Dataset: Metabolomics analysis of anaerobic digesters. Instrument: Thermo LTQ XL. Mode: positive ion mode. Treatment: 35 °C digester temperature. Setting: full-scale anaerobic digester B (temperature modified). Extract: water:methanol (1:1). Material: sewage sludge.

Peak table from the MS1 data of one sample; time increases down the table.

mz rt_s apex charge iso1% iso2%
79.990 542 8.3e3 - - -
621.392 543 5.0e4 2 62 -
653.870 543 2.8e4 - - -
642.321 543 2.0e4 2 83 -
574.317 543 1.4e4 - - -
146.094 543 1.3e4 - - -
233.149 544 5.7e4 - - -
631.857 544 3.4e4 2 54 -
118.086 544 3.2e4 - - -
126.022 544 1.1e4 - - -
181.028 545 1.6e5 - - -
585.363 545 4.0e4 2 48 -
268.097 545 3.7e4 - - -
309.098 545 2.2e4 - - -
105.042 545 1.4e4 - - -
348.053 545 1.2e4 - - -
620.811 545 9.6e3 - - -
262.981 545 9.6e3 - - -
195.043 545 9.1e3 - - -
60.044 546 3.2e5 - - -
302.207 546 2.2e4 - - -
644.409 546 1.7e4 - - -
286.101 546 1.6e4 - - -
640.356 546 1.5e4 - - -
287.121 546 1.5e4 - - -
656.348 546 1.3e4 - - -
275.110 546 1.2e4 - - -
586.821 546 8.7e3 - - -
194.735 546 8.3e3 - - -
140.001 546 1.7e5 - - -
204.141 546 3.4e4 - - -
607.376 546 3.0e4 - - -
199.001 546 2.0e4 - - -
629.892 546 1.8e4 - - -
598.371 546 1.4e4 - - -
267.171 546 9.7e3 - - -
701.494 546 8.9e3 - - -
634.335 547 9.9e3 - - -
74.096 548 2.2e5 - - -
120.966 548 7.5e4 - - -
182.081 548 5.2e4 - - -
286.122 548 2.9e4 - - -
112.895 548 1.3e4 - - -
60.057 548 1.0e4 - - -
164.120 548 9.9e3 - - -
664.836 548 9.5e3 - - -
286.183 548 8.5e3 - - -
192.141 549 1.1e5 - - -
196.952 549 5.2e4 - - -
325.073 549 4.4e4 - - -
289.112 549 2.2e4 - - -
162.148 549 2.1e4 - - -
345.170 549 1.8e4 - - -
96.921 549 1.7e4 - - -
278.955 549 1.7e4 - - -
196.917 549 1.6e4 - - -
362.025 549 9.4e3 - - -
66.150 549 9.2e3 - - -
104.992 550 3.9e4 - - -
324.062 550 8.8e3 - - -
254.938 550 8.3e3 - - -
150.058 551 3.7e4 - - -
117.113 551 1.8e4 - - -
133.105 551 8.4e3 - - -
643.406 552 4.2e4 2 70 -
654.371 552 2.1e4 2 65 -
382.028 552 1.1e4 - - -
398.002 552 8.4e3 - - -
81.988 553 2.8e4 - - -
651.906 553 1.4e4 - - -
359.228 553 1.3e4 - - -
338.967 553 1.1e4 - - -
204.015 553 9.7e3 - - -
64.015 553 8.3e3 - - -
153.089 554 2.4e4 - - -
607.879 554 1.9e4 - - -
639.855 554 1.6e4 - - -
686.849 554 9.7e3 - - -
203.139 554 5.9e4 - - -
384.082 554 3.4e4 - - -
268.096 554 3.3e4 - - -
86.096 554 2.0e4 - - -
256.973 554 1.5e4 - - -
628.306 554 1.1e4 - - -
688.436 554 1.1e4 - - -
288.191 554 1.1e4 - - -
155.087 554 8.4e3 - - -
237.090 554 8.3e3 - - -
256.939 555 6.1e4 - - -
325.073 555 4.5e4 - - -
326.067 555 4.2e4 - - -
117.113 555 3.7e4 - - -
629.390 555 2.2e4 - - -
617.842 555 2.0e4 2 98 -
664.335 555 1.6e4 - - -
316.985 555 1.6e4 - - -
654.375 555 1.2e4 - - -
479.275 555 9.1e3 - - -
140.001 556 1.4e5 - - -
201.026 556 2.8e4 - - -
